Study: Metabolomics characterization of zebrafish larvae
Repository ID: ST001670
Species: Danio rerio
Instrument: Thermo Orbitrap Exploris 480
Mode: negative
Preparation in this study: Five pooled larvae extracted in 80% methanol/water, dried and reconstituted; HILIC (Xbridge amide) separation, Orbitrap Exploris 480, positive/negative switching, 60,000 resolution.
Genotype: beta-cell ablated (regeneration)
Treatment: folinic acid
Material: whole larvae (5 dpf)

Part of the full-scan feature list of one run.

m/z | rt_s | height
85.004 | 658 | 4.9e5
101.024 | 658 | 1.7e5
112.986 | 660 | 4.3e5
94.981 | 660 | 2.8e5
105.019 | 660 | 1.1e5
232.925 | 661 | 1.6e5
121.029 | 664 | 3.4e5
104.043 | 664 | 1.6e5
74.025 | 664 | 8.0e4
96.970 | 665 | 6.0e5
97.041 | 665 | 8.2e4
202.091 | 665 | 6.7e4
120.032 | 665 | 2.0e5
93.021 | 665 | 1.2e5
185.028 | 666 | 3.9e5
101.024 | 670 | 1.9e5
97.041 | 670 | 9.3e4
210.932 | 670 | 7.7e4
116.929 | 671 | 6.3e5
208.935 | 671 | 2.0e5
182.032 | 671 | 6.3e4
250.982 | 671 | 6.1e4
192.911 | 675 | 8.4e4
236.953 | 676 | 3.9e5
272.883 | 676 | 3.6e5
195.906 | 676 | 2.8e5
103.015 | 676 | 1.2e5
196.903 | 676 | 9.2e4
237.953 | 676 | 7.9e4
314.930 | 676 | 6.4e4
85.004 | 676 | 4.9e5
88.004 | 676 | 7.9e4
96.970 | 677 | 5.4e5
120.032 | 677 | 2.0e5
97.041 | 677 | 8.6e4
202.090 | 677 | 6.6e4
121.029 | 678 | 3.5e5
112.052 | 678 | 1.4e5
116.929 | 681 | 4.9e5
273.883 | 681 | 7.8e4
94.981 | 682 | 2.1e5
83.025 | 682 | 1.2e5
75.009 | 683 | 2.1e5
98.025 | 683 | 1.6e5
89.024 | 683 | 1.6e5
112.986 | 685 | 4.0e5
85.004 | 685 | 3.9e5
127.001 | 688 | 4.6e5
94.981 | 688 | 1.7e5
135.045 | 688 | 6.2e4
202.090 | 689 | 6.6e4
89.024 | 690 | 1.6e5
116.929 | 691 | 5.0e5
111.020 | 691 | 7.0e4
75.009 | 693 | 2.3e5
162.982 | 694 | 7.0e4
85.004 | 695 | 5.2e5
93.009 | 696 | 1.1e5
85.004 | 698 | 3.5e5
99.009 | 699 | 6.1e4
98.025 | 700 | 1.3e5
85.004 | 700 | 4.2e5
106.041 | 700 | 7.0e4
126.965 | 703 | 3.4e5
202.091 | 703 | 6.6e4
85.004 | 705 | 5.0e5
98.025 | 710 | 1.0e5
97.041 | 711 | 9.2e4
75.009 | 714 | 1.5e5
85.004 | 718 | 5.4e5
182.989 | 718 | 1.2e5
116.929 | 718 | 6.2e5
112.986 | 718 | 3.3e5
117.929 | 718 | 7.7e4
103.015 | 719 | 9.4e4
202.091 | 720 | 6.7e4
120.032 | 721 | 2.6e5
202.090 | 722 | 7.0e4
96.970 | 723 | 4.1e5
124.002 | 723 | 2.3e5
116.929 | 725 | 4.9e5
120.032 | 725 | 2.2e5
133.014 | 725 | 1.9e5
305.023 | 725 | 6.1e4
126.965 | 726 | 4.1e5
105.019 | 726 | 1.2e5
98.972 | 726 | 6.7e4
103.043 | 726 | 5.9e4
85.004 | 727 | 4.4e5
101.024 | 727 | 1.8e5
121.029 | 728 | 3.5e5
171.103 | 729 | 9.7e4
223.020 | 730 | 1.0e5
185.043 | 730 | 7.0e4
88.004 | 730 | 5.9e4
112.986 | 731 | 3.1e5
91.004 | 731 | 7.6e4
196.054 | 731 | 6.1e4
127.001 | 732 | 5.1e5
96.970 | 732 | 4.7e5
89.024 | 732 | 1.8e5
232.976 | 732 | 1.5e5
215.960 | 732 | 8.4e4
143.071 | 733 | 7.1e4
85.004 | 734 | 4.0e5
202.091 | 736 | 6.5e4
112.986 | 736 | 2.8e5
116.929 | 736 | 2.3e5
85.004 | 738 | 3.0e5
176.936 | 739 | 2.4e5
101.024 | 739 | 2.0e5
202.090 | 739 | 6.9e4
283.029 | 739 | 5.9e4
115.040 | 739 | 1.6e5
75.009 | 741 | 1.1e5
116.929 | 742 | 2.5e5
103.015 | 743 | 8.6e4
169.995 | 743 | 8.0e4
121.030 | 744 | 2.9e5
203.023 | 744 | 1.5e5
126.965 | 745 | 3.7e5
120.032 | 745 | 2.3e5
202.066 | 745 | 6.5e4
184.010 | 747 | 4.2e5
186.008 | 747 | 6.8e4
115.040 | 747 | 1.5e5
85.004 | 750 | 2.7e5
157.087 | 750 | 1.2e5
240.871 | 751 | 5.9e5
202.987 | 751 | 4.5e5
237.871 | 751 | 3.9e5
234.872 | 751 | 3.5e5
116.929 | 751 | 3.0e5
187.010 | 751 | 2.5e5
236.870 | 751 | 2.2e5
97.041 | 751 | 9.0e4
242.873 | 752 | 2.0e5
161.894 | 752 | 9.8e4
174.992 | 753 | 9.5e4
236.992 | 753 | 7.1e4
164.895 | 754 | 9.7e4
96.970 | 756 | 3.6e5
238.870 | 756 | 4.2e5
162.893 | 756 | 2.1e5
239.871 | 756 | 2.0e5
160.893 | 756 | 1.5e5
159.894 | 756 | 1.4e5
93.021 | 756 | 1.4e5
202.026 | 756 | 1.3e5
299.006 | 756 | 1.0e5
113.024 | 756 | 6.0e4
116.929 | 757 | 3.4e5
143.916 | 757 | 2.2e5
101.024 | 758 | 1.8e5
120.032 | 761 | 2.5e5
218.006 | 761 | 1.6e5
156.895 | 761 | 1.4e5
83.025 | 761 | 1.4e5
158.893 | 761 | 1.2e5
117.929 | 761 | 6.8e4
202.091 | 761 | 6.8e4
120.032 | 763 | 2.3e5
129.056 | 764 | 1.0e5
91.004 | 764 | 7.5e4
96.970 | 765 | 3.7e5
202.066 | 765 | 6.0e4
116.929 | 767 | 4.2e5
121.029 | 767 | 3.2e5
104.043 | 767 | 1.6e5
85.004 | 767 | 2.4e5
89.024 | 768 | 1.5e5
283.264 | 770 | 1.1e5
185.963 | 770 | 9.2e4
120.032 | 770 | 2.1e5
202.091 | 770 | 6.5e4
87.009 | 771 | 9.1e4
273.891 | 772 | 8.6e4
74.025 | 772 | 6.6e4
105.019 | 773 | 1.2e5
232.979 | 773 | 8.2e4
121.029 | 775 | 2.9e5
272.883 | 775 | 2.3e5
195.906 | 775 | 2.0e5
158.939 | 775 | 1.0e5
192.911 | 775 | 7.3e4
196.903 | 775 | 7.0e4
135.045 | 775 | 6.9e4
96.970 | 776 | 3.4e5
112.986 | 776 | 2.8e5
120.032 | 776 | 2.0e5
103.015 | 776 | 6.1e4
121.029 | 778 | 3.1e5
143.916 | 779 | 2.1e5
116.929 | 779 | 4.3e5
236.953 | 779 | 2.0e5
74.025 | 779 | 6.7e4
126.965 | 787 | 4.3e5
126.965 | 791 | 4.2e5
120.032 | 791 | 1.7e5
126.965 | 808 | 4.4e5
120.032 | 815 | 2.1e5
93.021 | 815 | 1.1e5
126.965 | 816 | 5.3e5
126.965 | 823 | 4.3e5
120.032 | 831 | 2.2e5
120.032 | 836 | 2.0e5
126.965 | 846 | 5.2e5
126.965 | 861 | 5.7e5
147.959 | 861 | 1.9e5
120.032 | 861 | 1.9e5
93.021 | 861 | 1.0e5
120.032 | 871 | 1.9e5
93.021 | 871 | 8.8e4
120.032 | 877 | 1.6e5
126.965 | 880 | 4.5e5
93.021 | 881 | 8.7e4
126.965 | 891 | 5.0e5
120.032 | 891 | 1.9e5
93.021 | 895 | 7.8e4
126.965 | 896 | 4.5e5
126.965 | 901 | 5.0e5
120.032 | 901 | 2.1e5
126.965 | 906 | 5.5e5
120.032 | 906 | 2.0e5
147.959 | 906 | 1.7e5
93.021 | 906 | 1.3e5
126.965 | 910 | 3.6e5
126.965 | 916 | 3.6e5
120.032 | 922 | 1.8e5
120.032 | 931 | 1.9e5
93.021 | 931 | 1.0e5
126.965 | 932 | 3.3e5
126.965 | 935 | 3.2e5
93.021 | 936 | 8.8e4
120.032 | 946 | 1.7e5
126.965 | 950 | 3.5e5
120.032 | 951 | 1.9e5
93.021 | 951 | 1.0e5
126.965 | 954 | 3.2e5
120.032 | 955 | 1.8e5
126.965 | 960 | 3.4e5
93.021 | 960 | 1.0e5
120.032 | 961 | 2.2e5
126.965 | 964 | 3.2e5
120.032 | 966 | 1.6e5
126.965 | 970 | 3.0e5
120.032 | 976 | 1.8e5
93.021 | 976 | 9.8e4
120.032 | 981 | 1.8e5
126.965 | 982 | 3.4e5
126.965 | 989 | 3.3e5
126.965 | 1001 | 4.2e5
93.021 | 1001 | 1.0e5
80.002 | 1001 | 6.7e4
120.032 | 1008 | 1.7e5
120.032 | 1012 | 2.1e5
